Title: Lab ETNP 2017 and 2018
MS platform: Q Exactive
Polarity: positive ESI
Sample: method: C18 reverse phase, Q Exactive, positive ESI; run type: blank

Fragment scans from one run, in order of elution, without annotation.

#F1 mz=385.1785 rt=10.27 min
95.085 (2), 324.327 (100), 349.258 (1), 367.265 (1), 385.179 (48)

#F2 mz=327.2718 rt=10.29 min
77.006 (13), 81.070 (4), 83.086 (3), 95.016 (100), 95.086 (4), 97.101 (3), 98.984 (9), 101.060 (2), 109.032 (2), 109.101 (3), 111.044 (2), 113.027 (5), 118.032 (6), 174.993 (2), 226.217 (2), 309.260 (3), 310.309 (2), 327.272 (34)

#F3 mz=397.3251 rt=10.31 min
145.043 (1), 321.327 (2), 379.230 (7), 379.315 (100), 397.324 (33)

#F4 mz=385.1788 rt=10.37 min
95.015 (2), 95.085 (1), 109.100 (1), 126.079 (2), 175.107 (2), 185.092 (19), 203.103 (4), 268.263 (1), 310.311 (1), 324.327 (100), 349.257 (2), 367.259 (1), 385.180 (57)

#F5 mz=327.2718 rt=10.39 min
77.006 (14), 81.070 (4), 83.086 (4), 85.101 (2), 93.070 (1), 95.016 (100), 95.086 (4), 97.013 (2), 97.101 (3), 98.984 (3), 109.032 (2), 109.102 (3), 113.027 (5), 118.032 (6), 226.217 (2), 249.258 (2), 309.263 (3), 327.272 (36)

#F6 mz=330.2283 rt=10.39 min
81.070 (1), 95.086 (1), 109.101 (2), 137.008 (1), 153.004 (11), 155.019 (19), 171.014 (100), 172.994 (1), 194.030 (3), 221.103 (5), 223.118 (9), 239.113 (38), 262.129 (1), 277.217 (2), 289.202 (2), 295.228 (3), 307.212 (24)

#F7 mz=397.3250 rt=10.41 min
145.043 (2), 321.327 (3), 379.230 (6), 379.315 (100), 397.324 (32)

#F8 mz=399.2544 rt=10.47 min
125.021 (15), 151.074 (10), 165.089 (7), 213.056 (10), 255.139 (6), 283.171 (9), 296.295 (14), 297.150 (6), 297.186 (10), 310.312 (7), 311.165 (6), 311.202 (17), 325.182 (11), 339.196 (9), 353.213 (11), 381.248 (10), 381.316 (100), 399.251 (60)

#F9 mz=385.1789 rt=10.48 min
81.069 (1), 93.069 (1), 95.015 (3), 95.020 (1), 95.084 (3), 97.064 (1), 107.084 (1), 109.100 (1), 119.084 (1), 324.327 (100), 349.258 (3), 367.261 (3), 367.377 (2), 385.180 (71)

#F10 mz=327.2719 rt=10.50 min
77.006 (14), 81.070 (3), 83.086 (3), 95.016 (100), 95.086 (4), 97.101 (4), 98.984 (1), 109.032 (2), 109.101 (2), 111.117 (2), 113.027 (6), 118.032 (6), 123.117 (1), 226.217 (1), 249.257 (2), 309.261 (2), 310.311 (1), 327.272 (35)

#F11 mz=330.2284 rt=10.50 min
95.086 (1), 137.009 (2), 153.004 (12), 155.019 (19), 156.998 (1), 171.014 (100), 172.994 (1), 194.030 (3), 221.103 (6), 223.118 (10), 239.113 (37), 262.129 (1), 277.217 (1), 289.201 (2), 295.227 (4), 307.212 (23)

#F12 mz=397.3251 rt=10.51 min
145.043 (1), 321.327 (2), 379.315 (100), 397.325 (30)

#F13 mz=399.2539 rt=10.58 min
114.011 (8), 125.021 (40), 143.014 (7), 227.108 (6), 255.139 (9), 269.155 (11), 283.134 (9), 283.170 (14), 296.295 (16), 297.150 (14), 297.186 (15), 311.166 (8), 311.202 (28), 313.181 (6), 325.180 (5), 381.248 (10), 381.316 (100), 399.253 (64)

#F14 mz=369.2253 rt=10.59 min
86.097 (3), 109.026 (5), 111.006 (3), 123.042 (4), 125.021 (15), 137.058 (5), 139.037 (8), 151.073 (3), 153.052 (3), 165.052 (3), 165.089 (2), 179.068 (3), 193.084 (2), 227.089 (2), 239.090 (3), 281.173 (2), 324.326 (100), 369.224 (4)

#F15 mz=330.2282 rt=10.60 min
137.008 (1), 153.003 (12), 155.019 (18), 171.014 (100), 172.993 (1), 194.030 (2), 221.103 (5), 223.118 (9), 239.113 (36), 262.129 (1), 277.217 (2), 289.202 (2), 295.227 (4), 307.212 (23)

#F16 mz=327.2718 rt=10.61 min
77.006 (12), 81.070 (4), 83.086 (3), 95.016 (100), 95.086 (3), 96.995 (1), 97.101 (3), 109.032 (2), 109.101 (3), 111.117 (2), 113.027 (4), 118.032 (7), 131.052 (1), 226.217 (11), 249.259 (1), 309.262 (2), 327.272 (33)

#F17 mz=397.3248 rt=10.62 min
145.043 (1), 321.327 (2), 379.315 (100), 397.324 (30)

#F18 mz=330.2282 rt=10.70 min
137.008 (1), 153.004 (12), 155.019 (18), 171.014 (100), 194.030 (3), 221.103 (5), 223.118 (10), 239.113 (39), 262.129 (2), 277.217 (1), 289.202 (2), 295.227 (3), 307.212 (25)

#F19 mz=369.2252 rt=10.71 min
95.016 (4), 109.026 (8), 111.005 (3), 123.042 (6), 125.021 (25), 137.057 (7), 139.037 (5), 145.043 (6), 151.073 (3), 153.053 (3), 179.068 (4), 183.063 (3), 197.078 (4), 213.074 (5), 239.089 (4), 253.105 (3), 324.327 (100), 369.223 (5)

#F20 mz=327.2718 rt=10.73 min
77.006 (12), 81.070 (3), 83.086 (3), 93.037 (1), 95.016 (100), 95.086 (4), 97.101 (3), 109.032 (2), 109.101 (2), 111.117 (1), 113.027 (5), 117.037 (1), 118.032 (7), 123.117 (1), 173.100 (1), 249.258 (2), 309.263 (3), 327.272 (37)

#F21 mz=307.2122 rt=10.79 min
81.070 (4), 95.086 (4), 105.070 (3), 107.085 (2), 109.101 (7), 121.029 (3), 121.101 (4), 123.116 (2), 149.133 (4), 153.003 (12), 155.019 (16), 171.014 (100), 177.091 (2), 221.103 (5), 223.119 (10), 239.113 (36), 261.186 (2), 289.180 (7)

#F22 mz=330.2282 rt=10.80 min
137.008 (2), 153.003 (12), 155.019 (19), 171.014 (100), 172.994 (1), 194.030 (3), 221.103 (5), 223.118 (9), 239.113 (37), 262.129 (1), 289.202 (2), 295.227 (1), 307.212 (23)

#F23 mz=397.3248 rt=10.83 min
145.043 (4), 361.283 (3), 379.314 (100), 397.324 (15)

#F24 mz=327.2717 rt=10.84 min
77.006 (13), 81.070 (3), 83.086 (3), 95.016 (100), 95.049 (4), 95.086 (3), 97.101 (4), 109.101 (2), 113.027 (5), 118.032 (7), 152.062 (5), 153.070 (9), 228.094 (3), 229.102 (3), 233.037 (16), 251.047 (7), 309.263 (3), 327.272 (35)

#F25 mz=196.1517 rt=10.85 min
75.026 (2), 79.021 (6), 81.070 (18), 87.063 (2), 89.042 (4), 91.058 (100), 93.037 (10), 95.016 (4), 105.073 (19), 107.052 (23), 113.964 (6), 114.074 (6), 117.073 (3), 131.974 (4), 145.104 (5), 155.125 (2), 173.136 (69), 196.152 (13)

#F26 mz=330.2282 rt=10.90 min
137.008 (2), 153.003 (12), 155.019 (18), 171.014 (100), 194.030 (3), 221.102 (5), 223.118 (10), 239.113 (39), 262.129 (2), 289.154 (2), 289.202 (2), 307.212 (24)

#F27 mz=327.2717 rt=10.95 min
77.006 (14), 81.070 (4), 83.086 (3), 95.016 (100), 95.086 (3), 96.995 (1), 97.101 (4), 109.032 (2), 109.101 (2), 111.117 (2), 113.027 (5), 117.037 (1), 118.032 (7), 123.117 (1), 131.052 (1), 249.258 (1), 309.261 (3), 327.272 (36)

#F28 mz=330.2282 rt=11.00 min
95.086 (2), 113.060 (1), 137.008 (2), 153.003 (12), 155.019 (19), 171.014 (100), 178.035 (1), 194.030 (3), 221.102 (5), 223.118 (10), 239.113 (38), 262.129 (2), 289.202 (2), 307.212 (24)

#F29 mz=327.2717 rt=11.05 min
77.006 (14), 81.070 (3), 83.086 (3), 95.016 (100), 95.086 (4), 96.995 (1), 97.101 (4), 109.032 (2), 109.101 (3), 111.117 (2), 113.027 (4), 117.037 (1), 118.032 (7), 123.117 (1), 249.258 (1), 309.261 (2), 327.275 (31)

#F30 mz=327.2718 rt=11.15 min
77.006 (14), 81.070 (3), 83.086 (3), 95.016 (100), 95.086 (3), 96.995 (1), 97.101 (3), 109.032 (2), 109.101 (2), 111.117 (2), 113.026 (5), 118.032 (8), 123.117 (1), 249.257 (1), 309.261 (3), 327.271 (27)

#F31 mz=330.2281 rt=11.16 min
81.070 (1), 95.086 (2), 137.008 (2), 141.091 (1), 153.003 (12), 155.019 (19), 156.999 (1), 171.014 (100), 194.030 (3), 221.103 (6), 223.118 (9), 239.113 (38), 262.129 (2), 267.232 (2), 289.202 (2), 295.228 (2), 307.212 (24), 312.327 (1)

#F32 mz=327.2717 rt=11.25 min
77.006 (14), 81.070 (3), 83.086 (3), 95.016 (100), 95.086 (4), 97.101 (4), 109.032 (2), 109.101 (2), 111.117 (2), 113.027 (5), 117.037 (1), 118.032 (8), 123.117 (1), 131.052 (1), 249.258 (1), 269.191 (2), 309.261 (3), 327.272 (29)

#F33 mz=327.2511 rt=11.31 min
77.006 (12), 81.070 (3), 83.086 (3), 95.016 (93), 95.086 (3), 96.995 (1), 97.101 (3), 109.032 (2), 109.101 (2), 111.117 (1), 113.027 (4), 117.037 (1), 118.032 (7), 131.053 (1), 249.258 (1), 309.261 (3), 327.247 (100)

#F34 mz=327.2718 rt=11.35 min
77.006 (16), 81.070 (3), 83.086 (3), 95.016 (100), 95.086 (3), 96.995 (1), 97.101 (4), 109.032 (2), 109.101 (2), 111.117 (1), 113.027 (4), 117.037 (1), 118.032 (8), 131.052 (1), 249.258 (1), 309.261 (2), 327.274 (39)

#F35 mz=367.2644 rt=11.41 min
141.070 (4), 197.060 (100), 367.264 (17)

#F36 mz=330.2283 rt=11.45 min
93.037 (1), 95.016 (2), 97.013 (2), 137.008 (2), 153.004 (12), 155.019 (18), 171.014 (100), 172.994 (1), 194.030 (3), 221.103 (6), 223.119 (9), 239.113 (36), 246.135 (1), 262.129 (2), 289.202 (2), 307.212 (23)

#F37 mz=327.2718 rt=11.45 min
77.006 (14), 81.070 (4), 83.086 (2), 95.016 (100), 95.086 (4), 96.995 (1), 97.101 (4), 109.101 (2), 113.027 (5), 117.037 (2), 118.032 (9), 131.053 (2), 145.068 (1), 173.100 (1), 249.258 (2), 281.231 (2), 309.261 (3), 327.272 (29)

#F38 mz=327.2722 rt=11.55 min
77.006 (14), 81.070 (4), 83.086 (3), 89.071 (4), 95.016 (100), 95.086 (3), 97.101 (3), 109.101 (2), 113.027 (5), 117.037 (5), 118.032 (8), 121.032 (2), 131.053 (4), 145.068 (3), 249.258 (2), 282.280 (3), 309.261 (2), 327.272 (42)

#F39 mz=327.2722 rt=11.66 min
77.006 (17), 81.070 (4), 83.086 (3), 95.016 (100), 95.086 (4), 97.101 (3), 109.032 (1), 109.101 (2), 111.117 (1), 113.027 (5), 117.037 (8), 118.032 (8), 121.032 (3), 131.053 (9), 145.068 (10), 309.261 (2), 317.251 (3), 327.272 (89)

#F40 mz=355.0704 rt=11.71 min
75.026 (15), 77.006 (13), 79.021 (25), 91.058 (100), 93.037 (39), 94.036 (6), 95.016 (73), 96.015 (12), 107.052 (7), 117.073 (27), 131.089 (25), 132.092 (10), 268.979 (17), 285.010 (66), 303.021 (20), 314.295 (25), 332.306 (38), 355.071 (57)

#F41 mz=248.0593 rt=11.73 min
95.060 (2), 97.076 (1), 110.072 (2), 112.087 (1), 120.056 (2), 137.082 (15), 149.083 (1), 161.083 (32), 165.078 (3), 179.093 (23), 189.078 (1), 202.109 (5), 207.088 (3), 220.120 (9), 225.043 (100), 227.023 (19), 229.002 (1), 248.059 (2)

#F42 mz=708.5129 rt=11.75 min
81.070 (2), 91.058 (5), 223.064 (3), 225.043 (2), 299.061 (2), 301.060 (4), 327.079 (9), 357.068 (5), 359.030 (3), 383.142 (25), 431.085 (2), 439.204 (56), 440.209 (2), 495.267 (100), 551.329 (53), 607.393 (59), 609.400 (2), 663.455 (53)

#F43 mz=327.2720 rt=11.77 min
77.006 (13), 81.070 (5), 83.086 (3), 95.016 (92), 95.086 (4), 97.102 (3), 109.102 (2), 113.027 (4), 117.037 (11), 118.032 (8), 121.032 (7), 131.053 (24), 135.048 (1), 281.231 (1), 299.241 (2), 309.262 (2), 317.251 (9), 327.272 (100)

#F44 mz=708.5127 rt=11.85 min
91.058 (8), 223.065 (4), 225.062 (3), 287.007 (3), 299.063 (2), 301.059 (4), 327.078 (10), 344.976 (3), 357.070 (7), 359.028 (5), 359.067 (3), 361.026 (3), 383.141 (25), 439.204 (52), 495.267 (100), 551.329 (51), 607.392 (59), 663.454 (46)

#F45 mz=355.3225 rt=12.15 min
75.026 (19), 77.006 (15), 79.021 (39), 91.057 (61), 93.037 (61), 94.036 (13), 95.016 (100), 96.015 (18), 107.052 (11), 117.073 (45), 131.089 (41), 132.091 (16), 268.979 (11), 285.010 (45), 303.021 (12), 314.295 (39), 332.306 (58), 355.322 (19)

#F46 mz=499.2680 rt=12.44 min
91.871 (1), 123.042 (3), 137.058 (1), 142.939 (12), 153.004 (1), 155.019 (2), 158.965 (1), 171.014 (11), 172.014 (3), 197.079 (1), 209.079 (1), 237.110 (1), 239.113 (1), 240.114 (1), 392.308 (1), 419.310 (2), 476.404 (2), 499.268 (100)

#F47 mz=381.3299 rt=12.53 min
123.042 (1), 129.048 (13), 131.027 (3), 145.043 (17), 147.023 (1), 193.084 (1), 195.098 (1), 209.078 (2), 237.110 (1), 251.089 (1), 293.136 (1), 299.120 (1), 323.148 (1), 340.353 (1), 347.288 (2), 363.320 (7), 365.298 (3), 381.330 (100)

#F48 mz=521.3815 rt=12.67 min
81.070 (3), 85.102 (3), 95.086 (6), 109.101 (3), 123.041 (3), 127.112 (12), 155.143 (5), 177.054 (18), 178.058 (8), 223.064 (3), 225.045 (3), 327.253 (10), 349.234 (7), 355.286 (20), 377.266 (17), 385.179 (15), 441.356 (99), 521.375 (100)

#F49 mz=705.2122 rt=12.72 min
91.057 (100), 167.056 (25), 223.064 (27), 225.043 (20), 285.009 (28), 286.010 (24), 287.007 (26), 299.061 (31), 300.062 (32), 301.060 (29), 355.070 (27), 356.071 (36), 357.069 (40), 358.069 (33), 359.029 (19), 360.029 (29), 361.027 (35), 362.027 (22)

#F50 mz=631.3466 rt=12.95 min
91.057 (12), 223.064 (9), 224.064 (4), 225.043 (6), 226.043 (3), 285.010 (7), 286.010 (6), 299.062 (9), 300.063 (7), 303.021 (2), 355.071 (9), 356.071 (13), 371.103 (2), 372.101 (5), 374.083 (3), 511.397 (9), 551.392 (2), 631.347 (100)

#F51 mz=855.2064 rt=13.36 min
82.975 (5), 91.058 (22), 151.103 (4), 161.917 (4), 287.007 (7), 300.063 (5), 357.067 (9), 358.069 (10), 361.028 (6), 374.101 (5), 452.019 (5), 495.661 (4), 515.876 (5), 583.017 (5), 616.657 (5), 855.206 (100)

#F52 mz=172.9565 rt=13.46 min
90.903 (26), 97.008 (2), 99.003 (11), 100.112 (5), 104.008 (1), 108.914 (3), 122.019 (60), 126.924 (1), 128.144 (3), 131.930 (20), 132.004 (15), 145.036 (2), 149.941 (88), 150.014 (100), 167.951 (10), 172.957 (6)

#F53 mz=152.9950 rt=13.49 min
79.997 (8), 88.004 (19), 88.953 (6), 89.002 (100), 97.010 (7), 98.007 (47), 98.018 (13), 100.014 (29), 101.011 (13), 109.020 (4), 111.968 (28), 112.018 (29), 115.964 (6), 117.960 (26), 118.968 (4), 129.979 (15), 135.970 (16), 140.976 (11)

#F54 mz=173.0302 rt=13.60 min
90.903 (4), 97.008 (2), 99.003 (10), 122.019 (53), 131.930 (3), 132.004 (15), 145.035 (2), 149.941 (11), 150.014 (100), 167.951 (1), 173.031 (4)
